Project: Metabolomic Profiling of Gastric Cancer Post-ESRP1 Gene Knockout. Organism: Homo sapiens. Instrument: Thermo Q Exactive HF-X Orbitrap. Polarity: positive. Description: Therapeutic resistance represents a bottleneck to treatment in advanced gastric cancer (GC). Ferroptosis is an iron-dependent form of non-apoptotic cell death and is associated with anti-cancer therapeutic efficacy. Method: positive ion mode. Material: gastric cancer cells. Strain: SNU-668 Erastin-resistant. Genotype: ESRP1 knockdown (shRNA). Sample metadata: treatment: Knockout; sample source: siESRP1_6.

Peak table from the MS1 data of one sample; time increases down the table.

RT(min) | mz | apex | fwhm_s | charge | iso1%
6.92 | 481.2610 | 1.2e6 | 21 | - | -
6.92 | 151.0726 | 1.2e6 | 35 | - | -
6.92 | 342.2252 | 1.2e6 | 7 | - | -
6.92 | 101.0600 | 1.2e6 | 8 | - | -
6.92 | 80.1872 | 9.5e5 | 8 | - | -
6.92 | 106.8427 | 8.3e5 | 3 | - | -
6.93 | 514.4822 | 1.4e7 | 6 | 1 | 33
6.93 | 725.5559 | 1.3e7 | 10 | 1 | 42
6.93 | 528.4974 | 1.1e7 | 5 | 1 | 34
6.93 | 507.3170 | 6.6e6 | 4 | 1 | 30
6.93 | 167.1066 | 5.0e6 | 4 | - | -
6.93 | 149.0961 | 4.7e6 | 4 | - | -
6.93 | 741.5292 | 4.6e6 | 11 | 1 | 48
6.93 | 593.3860 | 4.5e6 | 48 | - | -
6.93 | 523.2918 | 3.5e6 | 3 | - | -
6.93 | 79.0547 | 2.2e6 | 5 | - | -
6.93 | 111.1171 | 2.0e6 | 5 | - | -
6.93 | 97.1015 | 1.7e6 | 5 | - | -
6.93 | 346.3311 | 1.5e6 | 8 | - | -
6.93 | 450.5357 | 1.3e6 | 4 | - | -
6.93 | 783.5143 | 1.1e6 | 12 | - | -
6.93 | 333.3339 | 1.0e6 | 7 | - | -
6.93 | 719.4279 | 1.0e6 | 2 | - | -
6.93 | 225.1457 | 9.2e5 | 12 | - | -
6.94 | 796.5245 | 7.5e6 | 11 | 1 | 52
6.94 | 403.3600 | 5.0e6 | 13 | - | -
6.94 | 184.0732 | 3.5e6 | 9 | - | -
6.94 | 472.4356 | 3.1e6 | 7 | 1 | 35
6.94 | 131.1624 | 3.0e6 | 51 | - | -
6.94 | 494.2800 | 2.7e6 | 41 | - | -
6.94 | 275.2772 | 2.4e6 | 8 | - | -
6.94 | 102.1240 | 2.4e6 | 5 | - | -
6.94 | 316.3206 | 1.8e6 | 7 | - | -
6.94 | 550.3105 | 1.6e6 | 7 | - | -
6.94 | 170.0661 | 1.3e6 | 16 | - | -
6.94 | 303.0567 | 1.2e6 | 14 | - | -
6.94 | 398.2407 | 1.2e6 | 10 | - | -
6.94 | 303.1674 | 1.2e6 | 4 | - | -
6.94 | 516.3302 | 1.2e6 | 10 | - | -
6.94 | 84.2839 | 8.6e5 | 9 | - | -
6.94 | 282.1971 | 8.5e5 | 3 | - | -
6.94 | 80.1083 | 8.0e5 | 3 | - | -
6.95 | 304.2994 | 3.9e6 | 12 | 1 | 29
6.95 | 302.3050 | 2.7e6 | 11 | - | -
6.95 | 502.3152 | 2.3e6 | 9 | - | -
6.95 | 458.4199 | 2.2e6 | 6 | - | -
6.95 | 588.4307 | 2.1e6 | 25 | - | -
6.95 | 398.3258 | 1.7e6 | 13 | - | -
6.95 | 865.5270 | 1.6e6 | 13 | - | -
6.95 | 404.2060 | 1.6e6 | 16 | - | -
6.95 | 840.5123 | 1.5e6 | 8 | - | -
6.95 | 474.3528 | 1.2e6 | 8 | - | -
6.95 | 289.2926 | 1.1e6 | 14 | - | -
6.95 | 279.0933 | 9.3e5 | 4 | - | -
6.95 | 88.1093 | 8.8e5 | 4 | - | -
6.95 | 394.3462 | 8.8e6 | 3 | 1 | 27
6.95 | 241.1137 | 3.4e6 | 48 | - | -
6.95 | 233.1315 | 3.1e6 | 42 | - | -
6.95 | 332.3307 | 2.7e6 | 11 | - | -
6.95 | 838.5085 | 2.3e6 | 10 | - | -
6.95 | 299.1750 | 1.7e6 | 22 | - | -
6.96 | 389.2502 | 1.4e6 | 41 | - | -
6.96 | 854.4821 | 1.0e6 | 11 | - | -
6.97 | 341.2216 | 4.3e6 | 50 | - | -
6.97 | 268.1930 | 1.6e6 | 21 | - | -
6.97 | 282.3657 | 1.5e6 | 7 | - | -
6.97 | 455.1647 | 1.2e6 | 8 | - | -
6.97 | 384.2068 | 1.0e6 | 18 | - | -
6.97 | 242.1171 | 9.9e5 | 3 | - | -
6.97 | 551.3541 | 9.5e5 | 14 | - | -
6.98 | 372.3102 | 1.2e6 | 11 | - | -
6.98 | 90.0554 | 1.2e6 | 15 | - | -
6.98 | 503.3186 | 1.1e6 | 4 | - | -
6.98 | 98.9845 | 1.1e6 | 11 | - | -
6.99 | 74.0969 | 3.0e6 | 56 | - | -
6.99 | 734.5600 | 3.0e6 | 13 | - | -
6.99 | 329.1659 | 2.1e6 | 45 | - | -
6.99 | 429.3181 | 8.3e5 | 26 | - | -
6.99 | 467.1016 | 8.2e5 | 5 | - | -
6.99 | 163.1479 | 8.2e5 | 4 | - | -
6.99 | 493.2764 | 1.0e7 | 51 | - | -
6.99 | 551.3184 | 3.2e6 | 42 | - | -
6.99 | 449.1864 | 2.1e6 | 2 | 1 | 42
6.99 | 516.2944 | 1.9e6 | 7 | - | -
6.99 | 217.1045 | 1.8e6 | 22 | - | -
6.99 | 855.4861 | 1.5e6 | 16 | - | -
6.99 | 767.5420 | 1.3e6 | 10 | 2 | 111
6.99 | 379.2815 | 8.1e5 | 13 | - | -
7.00 | 463.3753 | 2.5e6 | 4 | 1 | 25
7.00 | 813.4961 | 1.4e6 | 13 | 1 | 76
7.00 | 342.2253 | 1.3e6 | 14 | - | -
7.00 | 296.2578 | 1.2e6 | 12 | - | -
7.00 | 433.2407 | 1.1e6 | 6 | - | -
7.00 | 388.1830 | 9.0e5 | 3 | - | -
7.00 | 755.0367 | 8.4e5 | 5 | - | -
7.00 | 123.1169 | 7.9e5 | 4 | - | -
7.01 | 733.5563 | 1.1e7 | 13 | - | -
7.01 | 103.1250 | 1.9e6 | 52 | - | -
7.01 | 404.3637 | 1.4e6 | 10 | - | -
7.01 | 622.5760 | 8.7e5 | 6 | - | -
7.02 | 102.1244 | 2.5e6 | 8 | - | -
7.02 | 191.1211 | 2.0e6 | 16 | - | -
7.02 | 335.2186 | 1.1e6 | 6 | - | -
7.03 | 349.1827 | 2.5e6 | 19 | - | -
7.03 | 378.1965 | 2.1e6 | 41 | - | -
7.03 | 496.3385 | 8.4e5 | 13 | - | -
7.03 | 310.2067 | 8.4e5 | 7 | - | -
7.03 | 280.1620 | 7.8e5 | 12 | - | -
7.03 | 89.1158 | 7.3e6 | 7 | - | -
7.03 | 102.1320 | 3.1e6 | 30 | - | -
7.03 | 627.5313 | 2.3e6 | 8 | - | -
7.03 | 261.1305 | 1.8e6 | 44 | - | -
7.03 | 643.5040 | 1.3e6 | 15 | - | -
7.03 | 480.3106 | 7.9e5 | 12 | - | -
7.04 | 784.5842 | 3.9e6 | 15 | - | -
7.04 | 102.1469 | 2.9e6 | 4 | - | -
7.04 | 282.3644 | 1.4e6 | 3 | - | -
7.04 | 537.3503 | 1.2e6 | 10 | - | -
7.04 | 94.0455 | 1.0e6 | 4 | - | -
7.04 | 102.1349 | 9.9e5 | 11 | - | -
7.04 | 171.0991 | 8.8e5 | 4 | - | -
7.04 | 376.2391 | 7.8e5 | 10 | - | -
7.05 | 80.0500 | 1.2e7 | 5 | - | -
7.05 | 770.5089 | 7.7e6 | 13 | 1 | 44
7.05 | 839.5117 | 2.2e6 | 17 | - | -
7.05 | 786.5958 | 9.6e5 | 16 | - | -
7.06 | 383.2033 | 4.5e6 | 26 | - | -
7.06 | 706.5373 | 3.9e6 | 13 | - | -
7.06 | 812.4935 | 2.1e6 | 11 | - | -
7.06 | 822.5384 | 1.5e6 | 10 | 1 | 34
7.06 | 399.1777 | 9.8e5 | 8 | - | -
7.06 | 856.4867 | 9.7e5 | 8 | - | -
7.06 | 432.2792 | 9.0e5 | 4 | - | -
7.06 | 166.0861 | 8.9e5 | 28 | - | -
7.06 | 331.1451 | 1.5e6 | 16 | - | -
7.06 | 464.3418 | 1.0e6 | 13 | - | -
7.06 | 479.3323 | 1.0e6 | 32 | - | -
7.06 | 481.3491 | 9.5e5 | 19 | - | -
7.07 | 729.5224 | 1.5e6 | 10 | - | -
7.07 | 161.0960 | 1.1e6 | 47 | - | -
7.07 | 522.3543 | 9.7e5 | 7 | - | -
7.07 | 268.2631 | 8.0e5 | 13 | - | -
7.08 | 115.0948 | 8.5e5 | 11 | - | -
7.09 | 421.2666 | 4.4e6 | 51 | - | -
7.09 | 84.0671 | 1.4e6 | 5 | - | -
7.09 | 310.2064 | 9.7e5 | 20 | - | -
7.09 | 111.0807 | 8.3e5 | 16 | - | -
7.09 | 136.0618 | 8.0e5 | 8 | - | -
7.10 | 536.3476 | 5.6e6 | 48 | - | -
7.10 | 493.3642 | 5.3e6 | 3 | 1 | 33
7.10 | 455.4087 | 5.2e6 | 4 | 1 | 29
7.10 | 282.2718 | 5.1e6 | 9 | - | -
7.10 | 728.5190 | 3.0e6 | 13 | - | -
7.10 | 562.5377 | 8.0e5 | 9 | - | -
7.10 | 806.5665 | 2.8e6 | 15 | 1 | 58
7.10 | 785.5870 | 1.8e6 | 16 | - | -
7.10 | 707.5403 | 1.6e6 | 11 | - | -
7.10 | 88.0971 | 1.1e6 | 18 | - | -
7.10 | 407.2761 | 8.6e5 | 22 | - | -
7.11 | 112.8959 | 8.2e6 | 10 | - | -
7.11 | 301.1616 | 1.0e6 | 22 | - | -
7.11 | 269.2008 | 8.1e5 | 7 | - | -
7.12 | 369.2602 | 3.4e6 | 55 | - | -
7.12 | 388.2531 | 9.8e5 | 14 | - | -
7.12 | 167.1429 | 8.0e5 | 4 | - | -
7.13 | 249.1846 | 1.4e6 | 12 | - | -
7.13 | 416.3103 | 1.2e6 | 20 | - | -
7.13 | 581.3987 | 1.2e6 | 15 | - | -
7.13 | 89.1095 | 7.8e5 | 11 | - | -
7.13 | 357.2238 | 8.5e5 | 12 | - | -
7.16 | 102.1085 | 3.2e6 | 7 | - | -
7.16 | 282.1893 | 1.3e6 | 6 | - | -
7.16 | 525.2876 | 8.6e5 | 17 | - | -
7.17 | 437.2335 | 2.7e6 | 43 | 1 | 24
7.17 | 302.2450 | 1.2e6 | 30 | - | -
7.17 | 399.2704 | 8.0e5 | 11 | - | -
7.17 | 80.9483 | 1.2e7 | 15 | - | -
7.17 | 128.1434 | 5.6e6 | 57 | - | -
7.17 | 102.1316 | 2.7e6 | 42 | - | -
7.17 | 722.5511 | 1.1e6 | 3 | - | -
7.17 | 267.2559 | 1.0e6 | 17 | - | -
7.17 | 379.1908 | 9.2e5 | 31 | - | -
7.17 | 651.4277 | 8.9e5 | 8 | - | -
7.18 | 744.4922 | 2.3e6 | 4 | 1 | 45
7.18 | 215.1252 | 1.6e6 | 47 | - | -
7.18 | 240.2325 | 1.0e6 | 16 | - | -
7.19 | 102.1469 | 3.1e6 | 3 | - | -
7.19 | 722.5093 | 2.2e6 | 4 | 1 | 41
7.19 | 393.2089 | 1.8e6 | 40 | - | -
7.19 | 102.1333 | 1.5e6 | 30 | - | -
7.19 | 102.1194 | 1.1e6 | 15 | - | -
7.19 | 108.0810 | 9.9e5 | 10 | - | -
7.19 | 242.1171 | 8.5e5 | 7 | - | -
7.20 | 227.2060 | 2.5e6 | 30 | - | -
7.20 | 142.1590 | 2.1e6 | 43 | - | -
7.20 | 447.2917 | 1.9e6 | 17 | - | -
7.20 | 317.1930 | 1.4e6 | 22 | - | -
7.20 | 517.3699 | 9.6e5 | 11 | - | -
7.20 | 536.1646 | 2.0e6 | 5 | 1 | 46
7.20 | 102.1364 | 1.1e6 | 10 | - | -
7.20 | 449.1890 | 9.6e5 | 6 | - | -
7.21 | 80.0500 | 1.3e7 | 9 | - | -
7.21 | 112.8959 | 1.1e7 | 7 | - | -
7.21 | 102.1351 | 1.3e6 | 12 | - | -
7.21 | 302.1440 | 1.3e6 | 32 | - | -
7.21 | 458.3827 | 8.3e5 | 4 | - | -
7.22 | 122.0965 | 2.3e6 | 48 | - | -
7.22 | 211.1934 | 1.9e6 | 26 | - | -
7.22 | 157.0835 | 9.3e5 | 22 | - | -
7.22 | 255.2371 | 8.1e5 | 14 | - | -
7.23 | 766.5360 | 1.1e6 | 5 | 1 | 62
7.23 | 225.1456 | 9.8e5 | 11 | - | -
7.23 | 551.3539 | 7.8e5 | 17 | - | -
7.24 | 429.2393 | 1.6e6 | 33 | - | -
7.24 | 594.3897 | 1.5e6 | 40 | - | -
7.24 | 282.3657 | 1.4e6 | 7 | - | -
7.24 | 449.5341 | 1.2e6 | 7 | - | -
7.24 | 251.1613 | 1.0e6 | 30 | - | -
7.24 | 480.3112 | 9.1e5 | 7 | - | -
7.25 | 748.5259 | 3.0e6 | 3 | 1 | 32
7.25 | 317.1145 | 1.5e6 | 30 | - | -
7.25 | 344.2272 | 1.0e6 | 5 | - | -
7.25 | 392.2868 | 7.8e5 | 15 | - | -
7.26 | 359.2033 | 2.3e6 | 54 | - | -
7.26 | 295.1872 | 8.7e5 | 16 | - | -
7.26 | 320.1546 | 7.7e5 | 15 | - | -
7.27 | 88.1160 | 8.8e5 | 6 | - | -
7.27 | 114.0663 | 8.4e5 | 28 | - | -
7.28 | 261.1096 | 1.3e6 | 28 | - | -
7.29 | 89.1158 | 7.5e6 | 23 | - | -
7.29 | 237.1456 | 2.6e6 | 54 | - | -
7.29 | 458.4199 | 1.5e6 | 3 | - | -
7.29 | 88.0974 | 1.1e6 | 9 | - | -
7.29 | 88.1093 | 1.0e6 | 8 | - | -
7.29 | 495.2757 | 1.0e6 | 32 | - | -
7.29 | 388.2532 | 9.2e5 | 5 | - | -
7.29 | 246.1778 | 7.7e5 | 6 | - | -
7.30 | 112.8959 | 1.2e7 | 3 | - | -
7.30 | 422.2690 | 9.1e5 | 19 | - | -
7.31 | 417.2452 | 2.3e6 | 41 | - | -
7.31 | 716.5213 | 1.3e6 | 5 | - | -
7.31 | 363.2245 | 3.2e6 | 51 | - | -
7.31 | 738.5027 | 1.2e6 | 4 | - | -
7.31 | 449.5314 | 9.8e5 | 2 | - | -
7.32 | 96.9221 | 1.4e7 | 13 | - | -
7.32 | 225.2089 | 7.2e6 | 48 | - | -
7.32 | 305.1566 | 2.2e6 | 41 | - | -
7.32 | 657.4839 | 1.3e6 | 7 | - | -
7.32 | 125.9389 | 7.8e5 | 4 | - | -
7.33 | 85.0846 | 1.0e7 | 7 | - | -
7.33 | 144.1746 | 1.6e6 | 43 | - | -
7.33 | 266.2434 | 1.1e6 | 24 | - | -
7.33 | 281.1643 | 1.0e6 | 12 | - | -
7.34 | 273.1668 | 2.9e6 | 34 | - | -
7.34 | 625.5159 | 8.6e5 | 5 | - | -
7.34 | 416.3101 | 7.9e5 | 2 | - | -
7.35 | 297.2028 | 4.9e6 | 54 | - | -
7.35 | 239.1614 | 1.9e6 | 29 | - | -
7.35 | 266.8766 | 1.5e6 | 13 | - | -
7.35 | 457.2759 | 1.3e6 | 19 | - | -
7.35 | 281.8423 | 1.1e6 | 12 | - | -
7.35 | 102.1090 | 2.7e6 | 5 | - | -
7.36 | 216.9225 | 9.4e5 | 14 | - | -
7.36 | 103.1344 | 8.4e5 | 10 | - | -
7.36 | 467.1012 | 7.8e5 | 14 | - | -
7.37 | 80.0500 | 1.3e7 | 7 | - | -
7.37 | 663.4527 | 1.2e7 | 4 | 1 | 48
7.37 | 764.5358 | 3.7e6 | 3 | 1 | 42
7.37 | 130.0863 | 1.7e6 | 25 | - | -
7.37 | 516.2945 | 1.1e6 | 9 | - | -
7.37 | 160.0862 | 9.5e5 | 28 | - | -
7.37 | 88.0973 | 9.3e5 | 6 | - | -
7.37 | 326.8322 | 9.2e5 | 13 | - | -
7.37 | 267.2559 | 8.9e5 | 11 | - | -
7.37 | 784.4633 | 7.7e5 | 4 | - | -
7.38 | 764.5729 | 1.1e7 | 4 | 1 | 55
7.38 | 685.4349 | 8.5e6 | 3 | 1 | 48
7.38 | 750.5587 | 6.9e6 | 4 | 1 | 59
7.38 | 701.4089 | 2.9e6 | 4 | 1 | 49
7.38 | 641.5114 | 1.9e6 | 9 | 1 | 41
7.38 | 768.4899 | 1.2e6 | 4 | - | -
7.38 | 283.8392 | 1.2e6 | 18 | - | -
7.38 | 762.4820 | 9.3e5 | 2 | - | -
7.38 | 252.2278 | 8.9e5 | 4 | - | -
7.38 | 382.7934 | 8.8e5 | 11 | - | -
7.38 | 365.1569 | 8.4e5 | 14 | - | -
7.38 | 90.9770 | 7.5e6 | 28 | - | -
7.38 | 724.5267 | 2.0e6 | 5 | 1 | 53
7.38 | 746.5086 | 1.9e6 | 5 | 1 | 55
7.38 | 282.8504 | 1.1e6 | 13 | - | -
7.38 | 238.8415 | 1.0e6 | 11 | - | -
7.38 | 121.9745 | 9.9e5 | 10 | - | -
7.38 | 607.3905 | 9.2e5 | 4 | - | -
7.38 | 250.9027 | 8.9e5 | 11 | - | -
7.38 | 342.8061 | 8.8e5 | 15 | - | -
7.38 | 415.7303 | 8.6e5 | 10 | - | -
7.38 | 226.2118 | 8.2e5 | 7 | - | -
7.39 | 107.9671 | 9.5e6 | 25 | - | -
7.39 | 275.1191 | 5.6e6 | 54 | - | -
7.39 | 105.0426 | 4.6e6 | 31 | - | -
7.39 | 165.9253 | 2.2e6 | 14 | - | -
7.39 | 475.2866 | 1.4e6 | 8 | - | -
7.40 | 239.2245 | 1.2e7 | 39 | 1 | 12
7.40 | 79.9902 | 3.5e6 | 8 | - | -
7.40 | 102.1465 | 2.5e6 | 4 | - | -
7.40 | 181.8992 | 2.4e6 | 17 | - | -
7.40 | 299.8133 | 2.3e6 | 12 | - | -
7.40 | 223.8837 | 1.7e6 | 13 | - | -
7.40 | 222.8676 | 1.5e6 | 11 | - | -
7.40 | 106.0865 | 1.5e6 | 11 | - | -
7.40 | 198.8620 | 1.5e6 | 8 | - | -
7.40 | 357.7717 | 1.4e6 | 12 | - | -
7.40 | 196.8650 | 1.2e6 | 9 | - | -
7.40 | 398.7677 | 1.1e6 | 11 | - | -
7.40 | 269.2009 | 1.0e6 | 16 | - | -
7.40 | 140.9035 | 9.1e5 | 13 | - | -
7.41 | 431.7042 | 1.3e6 | 9 | - | -
7.41 | 208.9182 | 1.1e6 | 22 | - | -
7.41 | 242.9252 | 1.1e6 | 8 | - | -
7.41 | 171.0990 | 1.1e6 | 16 | - | -
7.41 | 206.8938 | 1.1e6 | 7 | - | -
7.41 | 270.7972 | 1.1e6 | 13 | - | -
7.41 | 389.7195 | 9.8e5 | 10 | - | -
7.41 | 102.1361 | 8.7e5 | 4 | - | -
7.41 | 167.9224 | 7.9e5 | 19 | - | -
7.42 | 82.9454 | 7.5e6 | 20 | - | -
7.42 | 123.9408 | 6.1e6 | 25 | - | -
7.42 | 83.0472 | 2.2e6 | 31 | - | -
7.42 | 148.0967 | 1.4e6 | 15 | - | -
7.42 | 232.8965 | 1.3e6 | 14 | - | -
7.42 | 371.7486 | 1.2e6 | 7 | - | -
7.42 | 138.9064 | 1.1e6 | 11 | - | -
7.42 | 400.7645 | 7.7e5 | 12 | - | -
7.42 | 122.9246 | 2.6e6 | 7 | - | -
7.42 | 297.8162 | 2.3e6 | 13 | - | -
7.42 | 241.8548 | 2.0e6 | 12 | - | -
7.42 | 331.2087 | 1.6e6 | 7 | - | -
7.42 | 224.8647 | 1.3e6 | 10 | - | -
7.42 | 286.7712 | 1.2e6 | 12 | - | -
7.42 | 225.8809 | 1.1e6 | 12 | - | -
7.42 | 355.7746 | 9.4e5 | 14 | - | -
7.42 | 158.9640 | 8.8e5 | 13 | - | -
7.42 | 88.0973 | 8.3e5 | 4 | - | -
7.42 | 301.8104 | 8.1e5 | 12 | - | -
7.42 | 136.0618 | 7.7e5 | 16 | - | -
7.43 | 436.2381 | 3.5e6 | 47 | - | -
7.43 | 239.8577 | 2.7e6 | 14 | - | -
7.43 | 212.8388 | 1.7e6 | 7 | - | -
7.43 | 373.7456 | 1.5e6 | 10 | - | -
7.43 | 259.1513 | 1.5e6 | 26 | - | -
7.43 | 272.7943 | 1.5e6 | 6 | - | -
7.43 | 257.8288 | 1.4e6 | 9 | - | -
7.43 | 324.8350 | 1.2e6 | 14 | - | -
7.43 | 458.7230 | 1.1e6 | 11 | - | -
7.43 | 552.3220 | 1.0e6 | 12 | - | -
7.43 | 305.1826 | 9.8e5 | 30 | - | -
7.43 | 474.6967 | 9.2e5 | 4 | - | -
7.43 | 330.7529 | 9.0e5 | 6 | - | -
7.43 | 384.7906 | 8.5e5 | 12 | - | -
7.43 | 505.6369 | 8.4e5 | 5 | - | -
7.43 | 449.1867 | 8.3e5 | 2 | - | -
7.43 | 348.7239 | 8.0e5 | 7 | - | -
7.43 | 100.9173 | 8.0e5 | 7 | - | -
7.43 | 489.6630 | 7.8e5 | 6 | - | -
7.44 | 98.9191 | 7.2e6 | 15 | - | -
7.44 | 82.9454 | 6.6e6 | 3 | - | -
7.44 | 313.7899 | 2.5e6 | 7 | - | -
7.44 | 214.8358 | 2.2e6 | 8 | - | -
7.44 | 172.8515 | 1.1e6 | 8 | - | -
7.44 | 248.8702 | 8.8e5 | 12 | - | -
7.44 | 409.1828 | 8.4e5 | 25 | - | -
7.44 | 358.7801 | 7.7e5 | 6 | - | -
7.44 | 516.6819 | 7.7e5 | 4 | - | -
7.45 | 114.8929 | 8.2e6 | 8 | - | -
7.45 | 139.9146 | 7.3e6 | 13 | - | -
7.45 | 197.8732 | 1.8e6 | 8 | - | -
7.45 | 106.9508 | 1.6e6 | 22 | - | -
7.45 | 127.0727 | 1.2e6 | 7 | - | -
7.45 | 141.9128 | 1.1e6 | 7 | - | -
7.45 | 183.8964 | 1.1e6 | 13 | - | -
7.45 | 320.1547 | 8.9e5 | 7 | - | -
7.45 | 216.8330 | 8.4e5 | 11 | - | -
7.45 | 150.1124 | 4.0e6 | 18 | - | -
7.45 | 102.1472 | 2.4e6 | 4 | - | -
7.45 | 288.7683 | 1.6e6 | 6 | - | -
7.45 | 116.8911 | 1.3e6 | 8 | - | -
7.45 | 560.5002 | 1.3e6 | 3 | - | -
7.45 | 340.8090 | 1.3e6 | 11 | - | -
7.45 | 520.5082 | 1.2e6 | 3 | - | -
7.45 | 447.6779 | 1.1e6 | 7 | - | -
7.45 | 453.2084 | 9.3e5 | 11 | - | -
7.45 | 228.8128 | 9.0e5 | 8 | - | -
7.45 | 422.6565 | 8.6e5 | 5 | - | -
7.45 | 387.7224 | 8.4e5 | 5 | - | -
7.46 | 377.1929 | 1.0e7 | 53 | - | -
7.46 | 173.0783 | 4.6e6 | 47 | - | -
7.46 | 315.7872 | 2.3e6 | 7 | - | -
7.46 | 129.1023 | 2.2e6 | 7 | - | -
7.46 | 170.8543 | 1.6e6 | 8 | - | -
7.46 | 255.8316 | 1.6e6 | 10 | - | -
